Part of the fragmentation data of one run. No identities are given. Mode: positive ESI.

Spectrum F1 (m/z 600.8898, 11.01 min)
226.948 100
362.926 26
430.911 18
158.960 12
498.895 12
394.886 11
294.952 10
531.328 10
310.896 9
546.318 9
139.072 9
150.119 8
367.274 8
227.948 8

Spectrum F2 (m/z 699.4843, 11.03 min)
699.481 100
226.949 82
362.924 33
613.442 18
430.915 15
294.934 10
158.965 8
614.444 5
240.112 4
225.104 4
274.873 4
107.970 3
239.954 3
396.246 3

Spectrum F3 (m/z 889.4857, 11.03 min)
226.951 100
889.482 98
430.912 49
294.926 43
150.132 35
336.921 34
498.897 29
540.926 28
516.882 26
887.578 26
430.949 25
200.955 24
228.948 24
751.528 24

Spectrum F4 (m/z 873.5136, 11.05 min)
226.953 100
430.913 90
873.512 42
362.930 39
498.905 24
871.556 23
259.915 20
634.863 20
838.835 20
770.822 19
530.865 18
566.883 17
336.929 17
744.905 17

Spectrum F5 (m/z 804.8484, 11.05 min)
226.949 100
227.947 45
430.908 44
498.902 27
702.871 22
200.952 19
634.908 18
472.913 16
431.947 15
294.939 15
363.937 15
734.539 14
431.908 14
622.830 14

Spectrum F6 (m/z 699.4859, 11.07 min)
226.949 100
699.483 64
362.925 45
430.908 25
613.449 11
294.937 8
494.558 7
227.955 7
332.085 6
295.942 5
310.306 5
584.482 5
498.905 5
591.384 5

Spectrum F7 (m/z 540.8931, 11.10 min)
200.952 100
538.599 41
264.261 27
226.952 27
197.971 15
106.947 14
201.963 13
265.956 12
538.683 12
90.975 12
129.985 11
135.116 11
221.968 11
308.242 11

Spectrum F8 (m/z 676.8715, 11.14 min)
336.926 100
226.951 62
404.921 36
401.935 25
472.893 24
447.893 22
402.942 19
430.916 18
158.965 15
469.931 15
331.138 15
348.215 15
470.935 14
675.359 14

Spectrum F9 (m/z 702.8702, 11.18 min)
226.949 100
362.927 30
430.913 19
158.962 18
294.937 10
227.951 6
431.911 5
363.926 5
228.953 5
566.879 4
700.481 4
499.906 4
498.900 3
429.966 3

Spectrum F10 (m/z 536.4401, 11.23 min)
123.116 100
199.144 98
171.114 62
198.135 57
145.099 56
161.128 52
147.115 45
197.130 45
226.948 45
121.101 42
119.085 40
175.146 39
183.114 39
444.372 38

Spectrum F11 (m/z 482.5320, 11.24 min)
482.527 100
129.988 25
226.940 21
286.304 18
241.274 15
158.960 15
227.942 15
453.376 15
288.259 14
254.272 14
299.201 13
230.056 13
230.238 13
150.136 13

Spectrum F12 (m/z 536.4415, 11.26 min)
264.267 100
197.131 60
119.085 59
145.100 57
133.101 55
121.100 51
123.116 48
157.103 47
221.131 45
159.116 41
147.115 38
213.158 37
223.145 35
195.111 33

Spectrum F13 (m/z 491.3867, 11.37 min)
491.380 100
158.961 11
195.092 8
216.922 6
377.132 6
217.127 6
230.937 6
218.924 6
318.790 5
331.222 5
427.246 5
366.898 5
489.325 5
222.157 5

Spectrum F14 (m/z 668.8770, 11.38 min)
226.950 100
465.377 73
362.927 50
430.913 26
652.626 17
283.264 17
200.954 17
280.260 16
466.362 16
665.416 16
192.916 16
188.066 14
626.493 14
394.318 13

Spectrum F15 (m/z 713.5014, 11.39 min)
226.977 100
711.513 52
348.119 44
627.533 40
628.523 38
265.988 37
336.958 34
375.980 33
408.303 31
150.144 31
305.029 29
566.966 29
244.954 29
320.056 28

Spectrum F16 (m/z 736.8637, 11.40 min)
226.975 100
601.401 55
158.976 40
227.977 35
602.428 21
265.993 21
150.144 20
430.999 20
667.641 20
561.562 19
598.614 19
666.625 19
667.441 19
266.055 19

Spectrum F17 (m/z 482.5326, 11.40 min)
464.569 100
255.313 83
258.317 83
162.963 82
147.132 79
158.980 78
286.338 76
218.950 70
252.291 63
226.276 62
233.141 61
253.995 61
480.568 59
254.305 58

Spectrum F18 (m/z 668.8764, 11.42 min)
226.991 100
430.988 52
362.988 49
601.453 32
566.997 30
158.991 26
599.624 21
666.692 20
465.447 19
598.614 18
187.162 17
294.994 16
475.039 16
373.253 15

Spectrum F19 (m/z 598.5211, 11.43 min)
226.990 100
362.998 43
158.991 27
243.985 16
596.731 15
235.132 11
312.374 11
329.282 11
354.952 11
432.942 11
285.107 11
464.393 11
216.968 10
257.199 10

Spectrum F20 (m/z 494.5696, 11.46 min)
492.393 100
226.958 85
217.172 44
238.127 44
158.971 42
280.289 41
270.323 39
308.235 39
342.302 39
243.942 36
369.235 36
235.139 35
216.935 33
487.071 33

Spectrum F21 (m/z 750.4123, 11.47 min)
709.404 100
710.408 47
711.408 41
712.409 17
329.250 9
428.367 8
472.139 8
712.176 8
430.962 7
727.425 7
362.939 7
747.605 7
284.919 7
617.544 7

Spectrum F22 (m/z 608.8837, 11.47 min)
336.941 100
200.957 78
226.958 65
404.934 57
158.971 44
472.915 39
265.967 30
401.955 28
268.983 27
354.280 25
304.980 20
605.562 20
495.572 20
201.958 19

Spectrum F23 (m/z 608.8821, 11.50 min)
200.963 100
336.944 99
265.977 80
404.940 60
226.964 47
158.972 32
362.950 29
296.966 26
473.158 26
242.944 25
446.920 25
338.996 24
582.879 24
470.948 23

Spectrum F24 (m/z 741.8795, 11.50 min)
226.964 100
265.978 64
200.959 51
472.938 33
336.950 32
404.934 28
401.965 23
362.947 23
472.932 21
498.942 17
702.922 15
294.951 14
739.472 14
197.982 14

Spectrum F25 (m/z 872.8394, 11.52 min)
226.989 100
430.996 42
362.992 41
294.991 28
770.985 27
869.782 26
566.986 23
634.982 23
666.943 22
838.977 22
433.057 19
363.989 17
674.029 17
446.984 16

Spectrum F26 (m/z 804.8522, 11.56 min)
227.024 100
159.014 42
635.093 33
703.101 29
431.052 27
771.115 27
499.067 27
363.048 25
567.073 25
228.042 18
601.079 16
668.796 15
530.128 14
402.066 14

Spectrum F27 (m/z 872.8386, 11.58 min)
227.012 100
431.028 58
703.053 36
499.046 36
363.022 34
635.057 31
830.499 28
840.088 27
295.014 26
229.026 20
849.564 19
434.045 18
470.056 18
648.063 17

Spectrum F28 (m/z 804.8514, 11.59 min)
227.012 100
363.023 60
431.027 52
635.104 15
159.002 15
295.021 15
473.013 15
687.965 15
499.038 14
465.016 14
674.060 14
277.254 13
257.032 13
771.061 12

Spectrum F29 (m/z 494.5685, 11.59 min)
159.006 100
467.532 100
173.178 68
262.330 61
466.535 56
157.144 46
189.179 45
201.011 45
76.078 44
161.133 41
218.255 41
149.146 40
200.208 37
251.310 37

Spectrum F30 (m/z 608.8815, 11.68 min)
200.967 100
226.969 25
336.957 18
606.594 18
269.202 16
243.954 16
189.139 15
362.942 15
221.099 15
228.972 15
265.973 15
355.087 14
200.080 13
446.919 13

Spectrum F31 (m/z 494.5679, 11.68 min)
157.109 100
167.051 86
292.277 66
159.132 63
196.107 62
168.045 58
156.962 57
157.092 57
158.978 57
227.973 55
226.963 53
254.298 53
262.285 51
357.165 51

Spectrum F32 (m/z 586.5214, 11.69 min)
226.954 100
265.970 37
135.006 32
362.940 21
430.924 19
554.378 18
228.970 16
268.269 16
158.965 16
227.958 16
195.121 15
133.096 15
197.975 15
405.995 15

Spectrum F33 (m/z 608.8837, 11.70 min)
200.955 100
226.959 36
158.967 30
265.968 21
606.553 17
606.460 14
174.941 13
244.944 13
484.654 13
336.926 12
270.135 11
378.928 11
227.962 11
135.002 11

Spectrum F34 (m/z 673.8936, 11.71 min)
226.957 100
129.992 46
200.956 43
265.969 29
233.929 18
336.934 18
604.537 17
158.963 16
330.928 16
128.955 15
512.934 14
172.133 14
211.098 14
461.376 14

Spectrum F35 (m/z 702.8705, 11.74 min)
226.951 100
362.927 49
430.914 20
294.937 14
158.962 12
227.956 8
699.515 3
498.904 3
90.975 2
404.907 2
228.957 2
367.966 2
430.860 2
363.976 2

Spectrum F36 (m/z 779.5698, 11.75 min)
779.568 100
226.950 27
430.920 14
158.962 10
469.342 7
306.930 7
523.318 7
447.922 7
401.945 7
336.928 7
655.519 7
690.647 7
720.872 7
362.932 6

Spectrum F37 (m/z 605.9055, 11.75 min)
265.965 100
200.952 88
226.952 78
158.961 48
266.967 29
197.971 26
130.987 20
310.935 20
129.988 19
242.931 18
278.284 17
327.234 16
245.228 16
304.991 15

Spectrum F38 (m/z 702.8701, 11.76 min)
226.951 100
362.928 43
294.940 22
158.964 17
430.921 14
227.952 9
228.962 4
124.829 4
431.921 3
295.941 3
364.926 3
363.932 3
566.907 3
632.533 3

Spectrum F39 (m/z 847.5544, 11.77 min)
779.567 100
226.953 46
780.572 34
242.930 28
430.917 19
781.570 18
801.579 17
197.982 15
362.928 15
515.878 15
362.974 15
801.526 15
366.909 13
498.915 13

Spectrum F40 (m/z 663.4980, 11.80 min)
663.504 100
226.953 60
407.242 14
200.951 13
326.839 13
265.954 12
348.980 12
135.108 12
216.922 12
184.988 12
443.101 12
422.880 11
488.933 11
521.586 11

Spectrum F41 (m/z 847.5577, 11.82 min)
779.570 100
780.576 60
226.951 58
767.852 17
566.880 16
779.690 16
158.962 15
366.887 15
605.927 15
436.930 15
781.568 15
370.969 14
370.081 14
579.872 14

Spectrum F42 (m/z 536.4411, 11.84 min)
226.952 100
147.116 60
129.990 49
177.161 47
161.141 46
133.099 40
209.134 38
197.133 37
243.215 37
119.087 36
235.146 35
95.086 34
211.143 34
135.113 34

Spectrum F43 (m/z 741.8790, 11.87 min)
226.949 100
265.964 59
200.951 47
336.927 40
404.919 30
401.938 30
158.970 29
739.623 23
226.846 19
674.508 18
130.991 17
264.967 17
373.149 16
430.920 16

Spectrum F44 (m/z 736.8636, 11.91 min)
226.951 100
430.914 67
362.925 34
566.891 31
498.897 29
158.962 24
635.909 23
581.274 21
598.857 20
500.898 19
294.939 19
465.239 19
704.834 17
488.860 17

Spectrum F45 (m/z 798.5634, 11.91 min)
136.111 100
137.114 35
362.929 12
662.612 11
121.091 10
226.947 9
430.915 6
430.661 6
83.900 5
685.427 5
420.875 5
469.928 5
364.940 5
136.057 5

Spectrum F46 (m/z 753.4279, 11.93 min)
685.437 100
686.442 71
226.951 58
710.404 21
362.922 19
687.442 18
709.390 18
751.633 17
129.989 15
711.396 15
751.518 14
618.556 13
430.917 13
568.893 12

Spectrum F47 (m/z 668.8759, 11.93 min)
226.951 100
430.919 91
498.896 67
362.930 53
634.885 36
150.128 33
603.364 31
227.962 26
231.099 22
665.465 22
91.983 20
325.021 19
432.924 19
664.505 19

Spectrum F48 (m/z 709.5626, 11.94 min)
709.566 100
226.953 18
515.903 15
641.508 13
642.594 13
663.447 13
707.566 12
362.925 11
639.503 11
430.912 11
644.595 11
706.583 11
431.966 11
242.930 10

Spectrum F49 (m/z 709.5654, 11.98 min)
709.568 100
226.953 25
158.966 20
642.588 19
639.501 15
707.547 15
644.610 14
301.172 11
336.927 11
607.407 11
613.514 10
294.932 10
200.952 10
498.914 10

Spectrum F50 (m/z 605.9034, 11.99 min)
200.955 100
226.954 63
265.964 62
129.987 27
198.964 25
158.966 23
199.990 21
603.308 16
375.933 16
159.973 16
325.270 16
395.352 16
362.934 15
328.232 15

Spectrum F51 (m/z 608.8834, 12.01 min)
336.930 100
226.950 74
265.963 69
200.953 67
404.908 33
401.923 30
409.166 24
432.939 21
393.071 20
607.347 20
592.605 18
243.944 18
430.927 18
606.462 18

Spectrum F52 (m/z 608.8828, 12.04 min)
200.954 100
265.962 36
226.952 32
158.963 22
198.958 16
90.982 15
266.972 14
197.975 13
362.929 13
607.253 13
336.927 13
378.913 12
270.983 11
242.926 11

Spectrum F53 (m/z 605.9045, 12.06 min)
200.953 100
226.953 89
265.964 39
158.968 33
197.975 28
336.932 20
603.490 20
268.933 17
163.072 16
243.938 14
132.988 14
266.969 14
266.777 13
336.211 13

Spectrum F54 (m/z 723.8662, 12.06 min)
685.439 100
226.952 32
265.970 31
362.930 27
658.601 25
430.916 22
472.909 21
720.674 19
401.938 18
90.982 17
677.866 17
686.444 16
540.883 16
378.909 15

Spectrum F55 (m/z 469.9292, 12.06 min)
129.987 100
200.954 22
265.966 16
333.211 15
414.222 15
158.961 14
198.995 14
332.296 13
175.950 13
468.259 11
319.790 11
315.124 10
197.974 10
423.295 10

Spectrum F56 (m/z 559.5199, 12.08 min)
559.521 100
158.967 10
216.926 10
357.149 10
557.602 7
362.935 7
557.386 7
226.951 7
350.247 7
423.148 6
307.190 6
528.296 6
218.080 6
265.972 6

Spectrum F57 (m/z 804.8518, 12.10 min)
226.952 100
566.894 53
498.910 51
430.919 44
362.924 43
634.877 32
770.878 28
634.925 28
158.963 28
802.621 26
228.948 15
559.517 14
703.877 14
702.875 14

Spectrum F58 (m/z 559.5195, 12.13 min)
216.929 100
158.972 96
298.931 91
277.959 69
140.964 64
479.098 55
217.096 53
332.866 52
216.950 49
226.968 48
200.969 46
159.977 45
217.041 45
230.931 44

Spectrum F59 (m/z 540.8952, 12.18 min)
201.007 100
227.014 53
538.728 43
130.022 33
111.148 26
185.177 22
266.033 21
295.018 21
159.011 20
312.020 19
198.027 18
235.196 18
497.418 14
215.109 14

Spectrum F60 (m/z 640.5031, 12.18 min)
227.014 100
313.364 68
228.014 62
376.057 43
638.732 39
229.013 39
159.011 37
150.172 36
107.998 34
335.357 32
369.287 30
402.080 30
384.371 29
606.560 28

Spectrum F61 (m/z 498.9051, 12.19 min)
159.016 100
227.026 81
468.573 8
160.024 6
306.383 6
361.041 5
292.360 4
469.557 4
201.022 4
91.008 4
173.186 4
119.124 4
135.159 4
159.171 4

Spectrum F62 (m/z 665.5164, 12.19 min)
227.024 100
295.037 37
363.043 36
216.996 36
421.023 34
159.017 32
431.054 32
327.347 31
596.701 23
121.021 22
409.391 22
150.172 20
339.403 19
285.058 19

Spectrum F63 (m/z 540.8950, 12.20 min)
201.015 100
130.029 33
159.015 31
538.755 25
227.037 20
203.031 18
222.052 18
198.041 17
538.800 17
240.050 14
538.420 14
311.020 14
241.143 13
363.048 13

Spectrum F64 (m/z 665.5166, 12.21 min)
227.026 100
363.041 48
159.017 29
431.059 26
160.020 22
258.988 21
295.040 21
663.681 19
255.088 17
353.378 16
228.035 16
256.065 14
256.021 14
316.216 14

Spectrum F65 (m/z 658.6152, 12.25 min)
227.023 100
159.018 78
589.669 65
541.070 59
588.730 55
337.045 46
587.532 46
280.082 43
549.166 43
141.042 41
488.530 41
590.706 41
393.313 40
592.691 39

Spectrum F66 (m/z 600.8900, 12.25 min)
227.026 100
363.046 54
431.054 31
295.038 24
499.062 20
159.017 19
497.058 12
335.368 11
556.312 10
201.013 10
556.650 10
581.766 10
567.086 10
336.068 9

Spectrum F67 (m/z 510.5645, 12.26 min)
508.743 100
227.030 76
240.041 64
508.480 60
494.953 58
375.414 56
209.166 49
493.709 49
324.288 47
157.147 46
508.902 44
350.826 42
492.714 38
159.017 36

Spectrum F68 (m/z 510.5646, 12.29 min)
508.754 100
227.026 69
243.104 65
159.009 61
373.299 60
241.118 59
272.909 58
399.376 58
238.249 57
492.716 53
255.985 51
507.322 51
270.027 48
161.046 47

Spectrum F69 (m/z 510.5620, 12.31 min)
508.755 100
492.714 58
201.016 45
237.224 44
508.484 39
299.020 38
444.324 38
128.994 35
125.064 34
493.733 32
295.047 31
487.985 27
494.713 26
504.063 26

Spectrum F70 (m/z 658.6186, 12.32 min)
227.027 100
345.408 55
503.055 52
203.127 43
590.831 42
628.774 40
337.061 39
227.053 38
363.057 38
590.725 38
414.420 37
159.023 36
250.228 35
303.095 35

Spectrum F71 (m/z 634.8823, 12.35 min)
227.026 100
159.016 27
363.048 13
431.055 6
295.036 6
228.028 4
364.048 2
407.331 2
91.006 2
342.362 2
297.233 2
438.339 2
499.068 2
134.034 2

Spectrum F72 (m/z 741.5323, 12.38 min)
266.049 100
227.025 87
363.047 54
402.075 47
337.036 41
583.067 36
201.018 34
656.714 33
431.054 32
433.369 32
470.095 28
405.046 27
670.842 23
209.099 21

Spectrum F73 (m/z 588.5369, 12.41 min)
227.009 100
216.975 28
521.422 27
200.999 26
363.029 26
130.023 26
402.048 26
313.355 25
315.214 25
159.001 24
276.228 24
266.028 23
271.078 23
586.738 23

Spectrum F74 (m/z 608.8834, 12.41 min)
201.001 100
337.009 45
244.001 35
227.008 30
266.031 30
130.017 29
447.018 17
159.002 16
268.016 15
268.991 15
271.957 15
159.031 15
117.020 15
136.935 15

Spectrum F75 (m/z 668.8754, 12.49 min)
226.949 100
430.914 41
665.507 35
498.899 25
362.930 22
666.519 18
158.964 18
566.884 17
294.934 11
227.946 11
437.190 11
634.881 10
603.464 9
466.251 8

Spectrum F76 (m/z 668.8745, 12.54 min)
226.950 100
430.914 61
362.926 30
498.897 26
158.959 25
634.882 16
431.914 12
665.501 12
666.507 11
566.904 11
364.950 9
499.894 9
122.946 8
227.955 8

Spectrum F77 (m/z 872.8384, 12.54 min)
226.951 100
430.912 84
362.926 77
838.823 69
770.836 52
869.654 34
294.939 29
500.906 29
600.806 29
364.935 27
499.913 27
566.883 26
790.848 26
498.898 25

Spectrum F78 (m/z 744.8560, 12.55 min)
226.946 100
401.935 93
540.886 70
336.923 68
469.924 66
430.915 55
472.896 50
741.526 48
742.525 42
404.918 39
362.925 35
363.940 29
651.878 27
680.571 27

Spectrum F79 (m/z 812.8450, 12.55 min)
150.126 100
540.891 37
226.947 36
498.898 36
430.917 31
362.920 26
151.126 26
469.923 21
673.905 19
566.881 17
242.925 16
318.337 16
676.869 15
318.987 14

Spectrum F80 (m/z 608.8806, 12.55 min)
226.952 100
336.927 77
200.947 67
265.961 49
404.917 35
233.202 24
401.927 23
270.973 22
362.926 20
472.909 19
515.900 18
544.552 18
337.128 16
129.986 15

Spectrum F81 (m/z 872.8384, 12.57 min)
430.912 100
226.950 97
566.890 49
770.850 44
362.926 38
294.934 36
158.963 32
659.506 31
498.898 30
869.672 29
605.928 26
263.124 23
807.618 22
469.922 21

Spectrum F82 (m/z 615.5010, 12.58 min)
359.269 100
581.498 100
361.256 89
259.173 88
95.084 86
203.962 83
403.316 83
140.959 82
158.966 77
303.233 77
381.186 77
613.510 74
372.893 72
129.988 71

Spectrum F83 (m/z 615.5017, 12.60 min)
615.497 100
359.259 18
200.949 17
208.940 17
226.947 16
335.253 16
352.917 16
369.338 16
404.147 16
360.254 15
545.470 15
313.276 14
216.916 12
298.905 12

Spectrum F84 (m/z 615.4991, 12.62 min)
615.505 100
226.952 32
504.889 16
418.067 15
216.920 14
230.931 13
200.954 13
336.932 13
193.077 12
343.140 12
129.055 11
258.226 11
279.027 11
287.201 11

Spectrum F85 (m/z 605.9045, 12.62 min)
226.953 100
265.966 64
200.952 59
404.918 31
158.960 28
242.931 20
268.066 19
266.973 18
129.988 17
294.938 16
374.199 16
336.986 16
228.954 15
196.982 15

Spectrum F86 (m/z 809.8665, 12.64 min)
265.972 100
150.134 80
226.959 72
404.937 34
430.926 32
401.956 29
336.949 28
333.957 28
498.926 25
150.862 22
362.933 21
378.924 19
472.925 19
489.077 18

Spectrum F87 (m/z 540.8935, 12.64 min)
200.961 100
226.960 57
538.609 48
270.984 23
135.125 16
130.995 15
158.964 15
208.950 14
506.917 14
366.933 13
201.029 12
294.946 12
221.981 12
201.968 12

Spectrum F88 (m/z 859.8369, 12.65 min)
226.960 100
430.938 59
362.948 42
608.915 24
265.970 22
540.902 21
828.854 20
515.939 20
310.146 19
336.935 19
381.318 19
578.517 18
706.580 18
364.976 18

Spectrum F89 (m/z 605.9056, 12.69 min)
200.976 100
265.992 73
158.984 44
226.978 41
198.002 25
401.987 19
130.001 19
447.982 16
229.856 15
362.972 15
242.956 14
336.955 13
195.038 13
404.974 13

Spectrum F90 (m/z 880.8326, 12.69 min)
226.978 100
608.950 57
605.974 50
744.945 38
498.960 28
537.976 24
566.951 23
362.969 23
430.969 21
540.961 20
266.994 17
673.975 17
676.964 17
200.973 17

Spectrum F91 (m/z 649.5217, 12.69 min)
226.973 100
243.969 44
310.364 35
419.341 35
583.534 33
294.967 31
420.928 30
311.048 29
325.096 29
271.173 28
285.154 28
106.961 27
642.078 27
379.957 27

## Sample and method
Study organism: Scleractinia
Mass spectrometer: maXis
Preparation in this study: Scrapings from ARMS units extracted and analysed by LC-MS/MS on a Bruker maXis qTOF.
Method: maXis qTOF LC-MS
Material: ARMS unit scrapings
Setting: coral reef with pH gradient, Papua New Guinea
Study: Papua New Guinea pH gradient ARMS
